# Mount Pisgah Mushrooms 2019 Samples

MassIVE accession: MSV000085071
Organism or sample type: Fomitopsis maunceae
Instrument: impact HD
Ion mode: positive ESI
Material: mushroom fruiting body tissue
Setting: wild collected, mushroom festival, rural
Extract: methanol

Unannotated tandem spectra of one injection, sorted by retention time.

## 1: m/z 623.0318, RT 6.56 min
269.9249/57 289.9308/73 291.9261/47 331.9445/102 351.9492/66 353.9480/46 393.9631/215 413.9697/103 415.9652/110 455.9819/146 457.9787/61 475.9889/188 477.9837/324 540.0039/880 541.0039/100 558.0132/289 623.0324/999

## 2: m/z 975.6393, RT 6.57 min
105.0441/12 232.1568/8 245.1743/33 246.1772/13 257.1725/10 287.2028/10 313.2445/8 403.3200/9 421.3398/42 422.3531/34 423.3601/11 424.3521/12 475.2732/15 479.3454/12 485.3252/8 507.3379/16 519.2706/136 520.2753/54 521.2770/27 535.2640/50 537.2802/86 538.2876/21 553.2735/49 554.2831/24 711.4474/9 929.6370/41 930.6426/25 931.6424/50 932.6440/35 933.6622/15 955.6118/19 957.6237/25 958.6322/21 972.5806/11 973.6255/372 975.6381/999

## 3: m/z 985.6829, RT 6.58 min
109.0751/51 123.0907/36 125.0707/31 163.1273/32 173.1132/30 177.1430/33 203.1598/29 231.1578/109 243.1600/29 245.1757/391 246.1778/96 257.1749/74 269.1773/33 271.1914/40 309.2105/37 311.2263/123 312.2272/32 313.2405/37 363.2585/50 365.2750/39 383.2854/33 397.3038/60 409.2667/103 410.2701/42 411.2825/238 412.2858/102 421.3404/999 422.3431/366 423.2825/69 423.3513/108 427.2769/86 428.2813/29 439.3509/42 441.2935/71 443.3077/28 501.3184/29

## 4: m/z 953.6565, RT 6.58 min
95.0572/84 109.0739/156 123.0913/84 125.0722/59 133.0769/53 135.0924/63 173.1115/51 179.1600/75 187.1309/65 189.1472/61 201.1455/63 203.1621/75 217.1791/79 227.1636/50 231.1579/169 245.1749/999 246.1793/199 257.1760/571 258.1804/139 271.1936/147 299.2267/107 311.2276/143 313.2411/93 315.2542/51 341.2758/59 405.3458/65 421.3401/769 422.3435/213 423.3552/701 424.3581/174 449.2630/57 467.2725/113 477.2602/121 495.2692/212 496.2738/68 513.2855/148

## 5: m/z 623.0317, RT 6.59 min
289.9297/47 331.9422/77 351.9528/70 393.9635/160 413.9697/110 415.9645/87 455.9842/136 457.9768/38 475.9885/164 477.9842/254 540.0038/788 541.0060/88 558.0153/224 623.0309/999

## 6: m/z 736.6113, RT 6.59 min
105.0431/19 144.0798/26 184.0542/34 236.1353/97 263.2198/8 301.2083/8 315.2624/10 456.3628/46 457.3670/10 467.3714/17 472.3600/14 473.3683/10 474.3746/391 475.3768/87 476.3818/23 480.3656/41 481.3632/13 482.3711/8 496.3589/11 498.3757/142 499.3795/34 503.3416/8 549.4890/12 565.3475/17 575.5047/18 576.5042/11 599.4932/13 646.5169/11 734.4584/10 734.5978/71 736.6109/999

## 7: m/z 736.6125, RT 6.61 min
123.0927/11 132.0796/9 144.0791/27 154.9910/8 162.0925/18 184.0558/21 218.1257/8 236.1339/105 237.1335/10 301.2007/13 423.3513/11 436.3730/10 456.3672/40 457.3640/10 461.2001/15 472.3568/18 474.3749/357 475.3762/123 476.3831/24 480.3649/29 481.3679/19 482.3795/9 496.3589/11 498.3761/115 499.3812/40 516.3260/8 549.4836/16 550.4888/12 565.3497/18 566.3424/8 575.5027/17 576.5007/10 599.5065/31 733.5764/14 734.5950/54 736.6121/999

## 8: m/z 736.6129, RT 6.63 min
105.0440/9 123.0907/13 144.0783/27 162.0926/10 184.0530/43 236.1334/133 237.1367/22 301.2071/17 357.2382/10 456.3643/57 457.3675/24 461.2071/20 472.3527/11 473.2321/14 474.3761/388 475.3796/124 476.3793/17 480.3617/35 481.3630/22 496.3654/14 497.3638/9 498.3765/151 499.3832/55 500.3899/11 549.4836/13 565.3467/19 566.3499/15 575.4954/22 576.5085/13 599.5101/23 600.5032/10 637.4963/11 646.5035/13 733.5461/18 734.5926/77 736.6110/999

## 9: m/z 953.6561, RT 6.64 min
95.0574/68 109.0735/120 121.0771/41 123.0923/111 125.0724/59 179.1600/66 203.1625/81 205.1421/57 217.1776/42 231.1585/109 245.1748/999 246.1783/132 257.1759/634 258.1795/128 271.1950/102 273.2072/62 285.2083/50 299.2226/68 311.2253/65 313.2415/88 341.2727/52 405.3419/42 421.3384/95 423.3552/608 424.3597/173 433.2683/56 449.2640/98 451.2774/64 467.2754/135 468.2781/56 477.2599/104 495.2701/249 496.2711/68 513.2788/148 514.2858/45 917.6350/49

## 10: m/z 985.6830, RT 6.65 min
109.0737/105 123.0916/95 177.1092/94 179.1602/79 201.1471/56 215.1606/57 217.1777/86 231.1553/149 245.1752/999 246.1788/121 257.1404/55 257.1756/590 258.1820/62 259.1878/70 271.1924/160 285.2185/61 309.2133/101 313.2391/114 341.2758/55 363.2576/135 391.2560/164 409.2708/327 410.2707/171 421.3374/212 423.2807/232 423.3557/533 424.2916/83 424.3545/188 427.2800/382 428.2821/68 441.2946/368 442.2958/132 459.3065/76 495.2699/62 514.2873/55 587.3342/56

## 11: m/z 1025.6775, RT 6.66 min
109.0752/98 123.0933/107 125.0703/38 145.0780/33 177.1090/31 179.1602/80 189.1084/41 201.1470/46 203.1605/35 217.1753/32 227.1617/42 231.1582/145 245.1761/999 246.1789/201 257.1761/445 258.1781/93 259.1845/33 271.1919/69 285.2094/61 299.2245/89 313.2429/60 341.2757/65 351.2580/50 377.2747/36 405.3439/35 421.3390/31 423.3567/473 424.3628/173 445.2669/135 446.2705/37 463.2807/279 464.2803/90 481.2901/402 482.2938/110 903.6525/77 904.6608/30

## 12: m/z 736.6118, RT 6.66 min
144.0790/8 162.0897/10 163.9886/9 184.0545/33 236.1338/130 237.1357/14 301.2068/37 357.2350/14 456.3613/53 457.3714/21 461.2010/18 473.2218/17 474.3762/368 475.3800/90 476.3842/23 480.3683/49 481.3691/17 496.3613/14 498.3753/137 499.3752/41 500.3860/13 549.4905/7 550.4880/10 565.3521/18 566.3489/9 575.5037/10 576.5067/9 599.5155/12 617.4488/15 637.4783/19 733.5511/14 734.4421/8 734.5977/55 736.6111/999
